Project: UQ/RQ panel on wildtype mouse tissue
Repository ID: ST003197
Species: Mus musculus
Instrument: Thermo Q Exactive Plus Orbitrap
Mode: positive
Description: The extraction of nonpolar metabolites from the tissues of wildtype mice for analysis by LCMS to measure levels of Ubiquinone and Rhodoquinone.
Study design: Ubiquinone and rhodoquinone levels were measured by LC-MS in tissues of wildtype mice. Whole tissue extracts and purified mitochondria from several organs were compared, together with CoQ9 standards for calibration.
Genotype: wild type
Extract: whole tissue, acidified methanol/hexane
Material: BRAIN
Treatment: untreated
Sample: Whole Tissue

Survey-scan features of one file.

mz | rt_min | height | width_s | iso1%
796.570 | 0.89 | 6.5e5 | 2 | 46
838.527 | 0.89 | 2.2e5 | 3 | -
834.591 | 0.89 | 2.1e5 | 1 | -
824.604 | 0.89 | 9.0e4 | 2 | -
790.622 | 0.91 | 2.1e5 | 1 | -
812.542 | 0.95 | 1.0e5 | 1 | -
838.549 | 0.97 | 2.0e5 | 2 | -
748.537 | 0.99 | 1.2e5 | 48 | -
838.523 | 1.01 | 2.2e5 | 7 | -
604.535 | 1.01 | 8.3e4 | 69 | -
777.562 | 1.02 | 3.8e6 | 93 | -
603.532 | 1.04 | 1.9e5 | 90 | -
838.523 | 1.06 | 2.1e5 | 2 | -
635.539 | 1.08 | 1.4e5 | 81 | -
812.542 | 1.09 | 1.1e5 | 8 | -
838.549 | 1.11 | 2.0e5 | 2 | -
815.508 | 1.12 | 1.0e5 | 1 | -
774.553 | 1.12 | 1.3e5 | 16 | -
815.508 | 1.14 | 9.3e4 | 2 | -
812.603 | 1.15 | 1.5e5 | 45 | -
812.542 | 1.18 | 1.1e5 | 4 | -
815.532 | 1.19 | 9.6e4 | 3 | -
815.509 | 1.20 | 9.2e4 | 2 | -
812.542 | 1.25 | 1.0e5 | 5 | -
812.542 | 1.28 | 1.1e5 | 3 | -
813.692 | 1.29 | 2.0e5 | 1 | -
814.669 | 1.33 | 1.6e5 | 1 | -
815.532 | 1.35 | 7.9e4 | 30 | -
774.552 | 1.38 | 1.4e5 | 3 | -
814.648 | 1.42 | 1.7e5 | 2 | -
815.675 | 1.48 | 8.8e4 | 1 | -
774.533 | 1.51 | 1.6e5 | 4 | -
774.532 | 1.55 | 1.6e5 | 2 | -
616.176 | 1.63 | 2.2e5 | 8 | -
617.179 | 1.64 | 9.4e4 | 7 | 23
812.598 | 1.67 | 8.6e4 | 1 | -
820.530 | 1.68 | 8.9e4 | 10 | -
844.532 | 1.69 | 1.2e5 | 9 | 63
860.508 | 1.69 | 1.2e5 | 17 | -
813.542 | 1.70 | 8.5e4 | 77 | -
812.539 | 1.75 | 1.2e5 | 37 | -
779.575 | 1.85 | 7.7e5 | 140 | -
778.570 | 1.87 | 2.0e6 | 139 | -
815.687 | 1.87 | 8.0e4 | 1 | -
815.684 | 1.89 | 8.1e4 | 1 | -
702.544 | 1.89 | 2.5e6 | 121 | 43
815.674 | 1.93 | 8.5e4 | 1 | -
815.672 | 1.98 | 8.2e4 | 1 | -
815.687 | 2.00 | 8.5e4 | 4 | -
775.539 | 2.02 | 1.1e5 | 45 | -
813.680 | 2.03 | 2.1e5 | 3 | -
791.540 | 2.03 | 2.1e5 | 3 | -
815.681 | 2.05 | 8.5e4 | 4 | -
764.624 | 2.09 | 1.0e5 | 2 | -
752.559 | 2.11 | 3.9e6 | 118 | 49
780.583 | 2.11 | 4.2e5 | 171 | -
764.602 | 2.11 | 9.1e4 | 25 | -
790.547 | 2.11 | 3.0e5 | 3 | -
724.528 | 2.11 | 1.4e5 | 162 | -
813.694 | 2.12 | 2.1e5 | 11 | -
791.556 | 2.13 | 2.0e5 | 8 | -
856.588 | 2.13 | 1.8e5 | 12 | 52
781.588 | 2.13 | 1.6e5 | 181 | -
748.579 | 2.13 | 9.4e4 | 9 | -
774.532 | 2.13 | 2.0e5 | 38 | -
764.601 | 2.14 | 9.1e4 | 2 | -
815.675 | 2.14 | 9.3e4 | 5 | -
815.691 | 2.15 | 8.8e4 | 2 | -
764.624 | 2.15 | 1.0e5 | 2 | -
775.538 | 2.15 | 1.1e5 | 4 | -
815.683 | 2.17 | 9.2e4 | 6 | -
764.602 | 2.21 | 8.7e4 | 3 | -
775.538 | 2.22 | 1.0e5 | 7 | -
764.624 | 2.24 | 9.3e4 | 3 | -
791.558 | 2.24 | 2.0e5 | 3 | -
813.693 | 2.24 | 1.9e5 | 2 | -
791.542 | 2.25 | 2.3e5 | 7 | -
815.678 | 2.27 | 8.4e4 | 1 | -
813.693 | 2.29 | 1.8e5 | 2 | -
774.535 | 2.31 | 1.7e5 | 1 | -
815.689 | 2.33 | 8.0e4 | 4 | -
812.543 | 2.34 | 1.1e5 | 1 | -
611.540 | 2.34 | 9.0e4 | 105 | -
774.552 | 2.36 | 1.6e5 | 1 | -
775.555 | 2.37 | 8.9e4 | 3 | -
813.693 | 2.39 | 1.9e5 | 2 | -
813.680 | 2.39 | 2.1e5 | 7 | -
774.535 | 2.40 | 1.7e5 | 5 | -
728.559 | 2.44 | 3.2e6 | 128 | 47
748.580 | 2.44 | 8.2e4 | 6 | -
813.693 | 2.46 | 1.9e5 | 8 | -
764.602 | 2.47 | 8.2e4 | 6 | -
791.543 | 2.48 | 2.2e5 | 12 | -
774.553 | 2.48 | 1.6e5 | 21 | -
815.685 | 2.48 | 8.6e4 | 4 | -
764.624 | 2.50 | 9.7e4 | 5 | -
775.538 | 2.50 | 9.0e4 | 3 | -
839.554 | 2.50 | 8.0e4 | 15 | -
775.557 | 2.57 | 8.3e4 | 7 | -
791.545 | 2.58 | 2.2e5 | 2 | -
839.555 | 2.59 | 8.0e4 | 2 | -
748.580 | 2.59 | 8.1e4 | 18 | -
791.561 | 2.60 | 2.1e5 | 2 | -
704.552 | 2.63 | 3.8e5 | 155 | -
839.529 | 2.63 | 9.3e4 | 4 | -
815.680 | 2.63 | 8.4e4 | 9 | -
764.623 | 2.64 | 1.1e5 | 8 | -
791.561 | 2.64 | 2.0e5 | 2 | -
663.454 | 2.65 | 1.8e5 | 3 | -
815.678 | 2.66 | 8.4e4 | 2 | -
748.600 | 2.66 | 8.1e4 | 2 | -
839.531 | 2.68 | 9.3e4 | 1 | -
815.689 | 2.70 | 8.5e4 | 5 | -
705.558 | 2.71 | 1.2e5 | 133 | -
815.693 | 2.71 | 8.1e4 | 2 | -
775.556 | 2.78 | 7.9e4 | 1 | -
772.590 | 2.81 | 8.2e4 | 2 | -
813.696 | 2.81 | 2.1e5 | 29 | -
764.623 | 2.81 | 1.1e5 | 13 | -
790.614 | 2.82 | 3.8e5 | 121 | -
815.687 | 2.84 | 8.8e4 | 8 | -
775.556 | 2.86 | 8.5e4 | 1 | -
815.688 | 2.88 | 8.7e4 | 7 | -
748.581 | 2.96 | 8.1e4 | 10 | -
815.691 | 3.00 | 8.1e4 | 4 | -
733.618 | 3.04 | 9.4e4 | 9 | -
733.599 | 3.18 | 9.1e4 | 3 | -
774.579 | 3.28 | 1.5e5 | 32 | -
815.695 | 3.31 | 8.9e4 | 14 | -
733.596 | 3.35 | 8.3e4 | 12 | -
775.583 | 3.36 | 8.1e4 | 31 | -
775.611 | 3.50 | 9.1e4 | 12 | -
813.549 | 3.59 | 8.7e4 | 84 | -
733.570 | 3.59 | 8.3e4 | 4 | -
815.696 | 3.62 | 8.1e4 | 7 | -
791.548 | 3.68 | 2.6e5 | 73 | -
858.519 | 3.70 | 2.3e5 | 73 | 68
840.565 | 3.77 | 2.0e5 | 132 | 46
815.680 | 3.80 | 9.2e4 | 5 | -
839.536 | 3.83 | 1.7e5 | 71 | -
818.583 | 3.85 | 9.6e4 | 49 | 58
854.568 | 3.90 | 1.2e5 | 9 | 58
756.573 | 3.91 | 5.5e5 | 130 | 43
804.553 | 3.91 | 4.7e5 | 8 | 50
828.551 | 3.91 | 4.4e5 | 57 | 49
785.582 | 3.91 | 3.5e5 | 18 | -
806.568 | 3.92 | 7.2e6 | 18 | 52
832.584 | 3.92 | 2.2e6 | 17 | 56
760.297 | 3.93 | 1.1e5 | 18 | 65
772.598 | 3.93 | 1.1e5 | 5 | -
760.809 | 3.94 | 1.1e5 | 7 | 64
836.540 | 3.95 | 4.8e6 | 82 | 53
813.672 | 3.95 | 2.7e5 | 15 | -
764.618 | 3.95 | 2.6e5 | 17 | -
812.618 | 3.96 | 9.2e5 | 14 | -
791.613 | 3.97 | 2.1e5 | 8 | -
760.585 | 3.98 | 2.0e7 | 17 | 47
788.617 | 3.98 | 8.7e6 | 18 | 48
734.570 | 3.98 | 8.5e6 | 19 | 45
782.569 | 3.98 | 8.4e6 | 17 | 49
810.599 | 3.98 | 5.0e6 | 18 | 50
808.580 | 3.98 | 2.1e6 | 16 | 39
834.600 | 3.98 | 2.0e6 | 18 | 49
786.600 | 3.98 | 1.8e6 | 17 | 48
706.539 | 3.98 | 4.8e5 | 16 | 43
814.639 | 3.98 | 4.6e5 | 17 | 48
758.590 | 3.98 | 4.6e5 | 211 | 48
760.875 | 3.98 | 1.2e5 | 18 | 53
772.614 | 3.98 | 1.2e5 | 13 | 50
732.550 | 3.99 | 1.1e6 | 15 | 43
754.569 | 3.99 | 7.3e5 | 167 | -
774.605 | 3.99 | 5.1e5 | 17 | 47
748.593 | 4.00 | 2.3e5 | 19 | 41
655.566 | 4.01 | 1.5e5 | 15 | 51
796.584 | 4.02 | 2.5e6 | 16 | 49
812.511 | 4.02 | 5.5e5 | 4 | -
813.528 | 4.02 | 3.8e5 | 4 | -
755.574 | 4.02 | 2.7e5 | 143 | -
738.503 | 4.03 | 3.0e5 | 8 | 45
716.558 | 4.03 | 1.2e5 | 19 | -
928.776 | 4.05 | 8.5e4 | 14 | 72
744.597 | 4.06 | 1.2e6 | 3 | 46
746.580 | 4.06 | 7.1e5 | 14 | 45
726.589 | 4.06 | 6.1e5 | 3 | 48
766.562 | 4.06 | 1.3e5 | 37 | 49
628.195 | 4.09 | 6.1e5 | 2 | 54
634.452 | 4.10 | 9.5e4 | 15 | 57
678.479 | 4.10 | 9.2e4 | 16 | -
728.605 | 4.15 | 2.2e6 | 2 | 48
710.596 | 4.15 | 7.0e5 | 2 | 49
750.589 | 4.15 | 3.4e5 | 4 | 49
766.556 | 4.15 | 1.3e5 | 7 | -
628.500 | 4.15 | 1.0e5 | 12 | 39
672.523 | 4.15 | 1.0e5 | 15 | 45
686.535 | 4.15 | 8.0e4 | 12 | -
642.512 | 4.18 | 8.0e4 | 16 | -
620.437 | 4.21 | 1.6e5 | 28 | 37
603.457 | 4.22 | 1.1e5 | 12 | -
856.518 | 4.22 | 7.9e4 | 10 | -
702.215 | 4.24 | 6.3e5 | 2 | 71
772.633 | 4.24 | 3.2e5 | 4 | 49
794.611 | 4.24 | 2.2e5 | 4 | 46
754.627 | 4.24 | 2.1e5 | 2 | 51
661.506 | 4.24 | 1.8e5 | 11 | 71
632.486 | 4.24 | 1.5e5 | 13 | 73
691.533 | 4.24 | 8.9e4 | 10 | -
934.562 | 4.24 | 8.8e4 | 6 | -
725.516 | 4.25 | 1.2e5 | 2 | -
720.556 | 4.26 | 1.8e5 | 4 | -
690.527 | 4.26 | 1.8e5 | 11 | 79
824.663 | 4.27 | 3.6e5 | 4 | 55
846.644 | 4.27 | 2.0e5 | 6 | 57
798.650 | 4.28 | 5.7e5 | 4 | 57
780.638 | 4.28 | 3.6e5 | 6 | 54
820.627 | 4.28 | 3.6e5 | 7 | 53
719.549 | 4.28 | 1.8e5 | 10 | 75
962.629 | 4.29 | 1.2e5 | 4 | 76
656.508 | 4.29 | 8.6e4 | 6 | 51
804.636 | 4.31 | 5.1e5 | 2 | 51
764.647 | 4.31 | 2.0e5 | 3 | 47
756.644 | 4.31 | 1.4e5 | 4 | -
665.463 | 4.31 | 8.3e4 | 26 | -
830.650 | 4.34 | 4.3e5 | 4 | 53
790.658 | 4.34 | 2.4e5 | 4 | 56
749.071 | 4.34 | 1.3e5 | 9 | 83
818.464 | 4.34 | 1.2e5 | 9 | -
776.234 | 4.35 | 3.3e5 | 3 | 74
832.674 | 4.35 | 2.0e5 | 4 | -
811.679 | 4.35 | 1.3e5 | 6 | -
778.091 | 4.35 | 1.1e5 | 8 | 26
679.453 | 4.35 | 1.0e5 | 3 | -
812.670 | 4.36 | 2.1e5 | 5 | 50
835.632 | 4.36 | 1.4e5 | 7 | -
794.658 | 4.36 | 1.3e5 | 4 | 43
779.563 | 4.37 | 5.2e5 | 3 | -
748.587 | 4.37 | 3.3e5 | 2 | 45
753.544 | 4.37 | 3.0e5 | 3 | 42
807.111 | 4.37 | 9.6e4 | 7 | 20
774.609 | 4.38 | 6.6e5 | 3 | -
795.533 | 4.38 | 1.1e5 | 3 | -
826.678 | 4.39 | 1.3e6 | 5 | 55
808.672 | 4.39 | 9.9e5 | 7 | 53
849.661 | 4.39 | 4.7e5 | 6 | 38
864.635 | 4.39 | 2.6e5 | 5 | 55
801.664 | 4.42 | 3.8e5 | 4 | -
838.615 | 4.42 | 1.2e5 | 4 | 56
708.489 | 4.43 | 1.9e5 | 23 | 45
862.486 | 4.47 | 8.3e4 | 17 | -
850.255 | 4.48 | 1.2e5 | 2 | -
852.250 | 4.48 | 9.0e4 | 2 | -
855.741 | 4.49 | 1.7e6 | 2 | 56
883.777 | 4.49 | 3.9e5 | 2 | -
897.751 | 4.49 | 2.4e5 | 6 | 60
672.537 | 4.49 | 1.3e5 | 4 | -
810.998 | 4.50 | 2.5e5 | 5 | -
686.557 | 4.50 | 2.4e5 | 6 | -
810.934 | 4.50 | 1.9e5 | 5 | -
775.447 | 4.50 | 8.1e4 | 29 | -
810.684 | 4.51 | 3.6e7 | 5 | 53
792.672 | 4.51 | 1.3e7 | 5 | 54
784.673 | 4.51 | 4.3e6 | 4 | 52
630.618 | 4.51 | 4.0e6 | 4 | 47
802.649 | 4.51 | 2.2e6 | 3 | 49
648.629 | 4.51 | 2.0e6 | 5 | 47
766.664 | 4.51 | 1.6e6 | 3 | 51
765.588 | 4.51 | 8.9e5 | 4 | -
604.606 | 4.51 | 5.4e5 | 4 | -
605.537 | 4.51 | 5.1e5 | 4 | 46
612.607 | 4.51 | 5.1e5 | 5 | 48
658.537 | 4.51 | 3.2e5 | 3 | 63
739.574 | 4.51 | 2.7e5 | 4 | -
622.612 | 4.51 | 2.5e5 | 3 | -
640.625 | 4.51 | 1.9e5 | 3 | -
831.666 | 4.51 | 1.9e5 | 4 | -
810.362 | 4.51 | 1.8e5 | 5 | -
928.785 | 4.51 | 1.6e5 | 4 | -
902.744 | 4.51 | 1.2e5 | 2 | 50
921.753 | 4.51 | 1.0e5 | 2 | -
677.488 | 4.51 | 9.1e4 | 2 | -
623.559 | 4.51 | 8.7e4 | 4 | -
832.663 | 4.52 | 5.1e7 | 4 | 53
760.585 | 4.52 | 8.5e6 | 5 | 47
848.650 | 4.52 | 8.2e6 | 3 | 56
807.589 | 4.52 | 6.2e6 | 3 | -
781.580 | 4.52 | 5.8e6 | 3 | -
836.661 | 4.52 | 5.4e6 | 3 | 47
782.558 | 4.52 | 5.1e6 | 4 | 29
806.666 | 4.52 | 4.9e6 | 4 | -
822.641 | 4.52 | 4.7e6 | 4 | 52
788.616 | 4.52 | 4.3e6 | 5 | 49
826.677 | 4.52 | 3.2e6 | 4 | 52
734.569 | 4.52 | 3.2e6 | 5 | 47
814.680 | 4.52 | 2.8e6 | 3 | 57
800.663 | 4.52 | 2.7e6 | 4 | 54
828.688 | 4.52 | 1.9e6 | 5 | 46
796.686 | 4.52 | 1.8e6 | 3 | 55
776.636 | 4.52 | 1.5e6 | 3 | 50
728.560 | 4.52 | 8.9e5 | 4 | 45
752.559 | 4.52 | 7.1e5 | 3 | 50
746.576 | 4.52 | 5.4e5 | 4 | 53
646.616 | 4.52 | 5.4e5 | 4 | 40
862.668 | 4.52 | 5.0e5 | 4 | 49
732.549 | 4.52 | 5.0e5 | 5 | 42
620.600 | 4.52 | 4.9e5 | 3 | 41
634.617 | 4.52 | 4.6e5 | 3 | 42
818.650 | 4.52 | 4.2e5 | 5 | 52
702.544 | 4.52 | 4.1e5 | 4 | 52
832.335 | 4.52 | 4.1e5 | 3 | 37
864.635 | 4.52 | 3.8e5 | 4 | 54
832.402 | 4.52 | 3.5e5 | 2 | -
730.572 | 4.52 | 3.5e5 | 3 | -
797.558 | 4.52 | 3.2e5 | 5 | -
839.640 | 4.52 | 3.1e5 | 4 | -
832.993 | 4.52 | 2.9e5 | 4 | -
840.687 | 4.52 | 2.8e5 | 3 | 53
774.605 | 4.52 | 2.7e5 | 5 | 46
758.588 | 4.52 | 2.5e5 | 5 | -
755.574 | 4.52 | 2.4e5 | 3 | -
691.516 | 4.52 | 2.1e5 | 5 | -
853.656 | 4.52 | 2.1e5 | 2 | -
666.635 | 4.52 | 2.1e5 | 5 | 49
805.642 | 4.52 | 1.9e5 | 5 | -
759.602 | 4.52 | 1.7e5 | 4 | -
616.594 | 4.52 | 1.7e5 | 5 | -
769.552 | 4.52 | 1.6e5 | 4 | -
858.685 | 4.52 | 1.6e5 | 3 | -
764.636 | 4.52 | 1.4e5 | 4 | -
867.652 | 4.52 | 1.4e5 | 5 | -
748.597 | 4.52 | 1.4e5 | 4 | -
628.605 | 4.52 | 1.3e5 | 5 | -
832.240 | 4.52 | 1.3e5 | 4 | -
642.523 | 4.52 | 1.3e5 | 3 | 37
602.588 | 4.52 | 1.3e5 | 3 | -
772.632 | 4.52 | 1.2e5 | 3 | -
903.569 | 4.52 | 1.2e5 | 5 | -
757.607 | 4.52 | 1.2e5 | 5 | -
692.510 | 4.52 | 9.4e4 | 5 | -
684.552 | 4.52 | 9.4e4 | 4 | -
665.626 | 4.52 | 9.3e4 | 4 | -
810.276 | 4.52 | 8.7e4 | 5 | -
844.655 | 4.52 | 8.2e4 | 5 | -
667.533 | 4.52 | 8.0e4 | 2 | -
716.559 | 4.52 | 8.0e4 | 5 | -
808.657 | 4.53 | 1.9e6 | 4 | 61
779.585 | 4.53 | 2.7e5 | 4 | 69
796.562 | 4.53 | 2.6e5 | 5 | -
706.533 | 4.53 | 2.0e5 | 5 | 31
832.926 | 4.53 | 1.7e5 | 4 | -
615.585 | 4.53 | 1.4e5 | 6 | -
905.502 | 4.53 | 1.3e5 | 33 | -
685.393 | 4.54 | 6.8e5 | 22 | 33
729.420 | 4.54 | 6.7e5 | 34 | 42
641.367 | 4.54 | 4.5e5 | 37 | 41
771.589 | 4.54 | 9.3e4 | 4 | -
846.678 | 4.54 | 1.2e6 | 3 | 57
786.680 | 4.54 | 5.4e5 | 4 | -
876.682 | 4.54 | 2.0e5 | 5 | -
744.569 | 4.54 | 1.6e5 | 6 | 59
705.527 | 4.54 | 1.5e5 | 3 | -
877.699 | 4.54 | 1.3e5 | 4 | -
895.739 | 4.54 | 1.1e5 | 8 | -
825.697 | 4.55 | 6.1e5 | 2 | -
700.576 | 4.55 | 2.9e5 | 4 | 51
854.715 | 4.55 | 1.5e5 | 3 | -
857.762 | 4.55 | 1.3e5 | 4 | -
687.562 | 4.55 | 1.2e5 | 4 | -
871.744 | 4.55 | 1.2e5 | 3 | 74
719.543 | 4.55 | 9.5e4 | 4 | -
644.635 | 4.55 | 9.3e4 | 3 | -
820.663 | 4.56 | 4.4e5 | 7 | 55
799.687 | 4.56 | 2.4e5 | 7 | -
714.588 | 4.56 | 1.9e5 | 3 | 57
603.532 | 4.56 | 1.2e5 | 9 | -
610.629 | 4.57 | 3.8e5 | 4 | 49
780.682 | 4.57 | 1.8e5 | 4 | -
939.829 | 4.59 | 2.7e5 | 3 | 65
767.604 | 4.60 | 1.2e5 | 4 | -
961.805 | 4.60 | 1.1e5 | 5 | 70
647.461 | 4.60 | 8.4e4 | 2 | -
924.271 | 4.67 | 1.4e5 | 3 | 88
623.387 | 4.68 | 9.8e5 | 2 | 43
696.475 | 4.68 | 2.5e5 | 2 | 46
724.507 | 4.68 | 2.3e5 | 3 | 42
679.450 | 4.68 | 1.0e5 | 2 | -
750.522 | 4.70 | 6.6e5 | 4 | 53
607.391 | 4.70 | 4.6e5 | 3 | 44
836.569 | 4.70 | 1.4e5 | 3 | -
975.771 | 4.70 | 1.1e5 | 5 | 70
663.688 | 4.70 | 9.8e4 | 4 | 47
663.454 | 4.71 | 1.5e7 | 4 | 46
680.480 | 4.71 | 6.1e6 | 4 | 46
708.511 | 4.71 | 4.6e6 | 4 | 50
736.543 | 4.71 | 1.7e6 | 4 | 50
685.434 | 4.71 | 1.0e6 | 4 | 46
701.411 | 4.71 | 3.9e5 | 4 | 50
762.564 | 4.71 | 3.3e5 | 4 | 50
794.692 | 4.71 | 2.9e5 | 8 | 53
726.460 | 4.71 | 1.6e5 | 5 | -
722.516 | 4.71 | 1.5e5 | 6 | 47
663.220 | 4.71 | 1.1e5 | 4 | 47
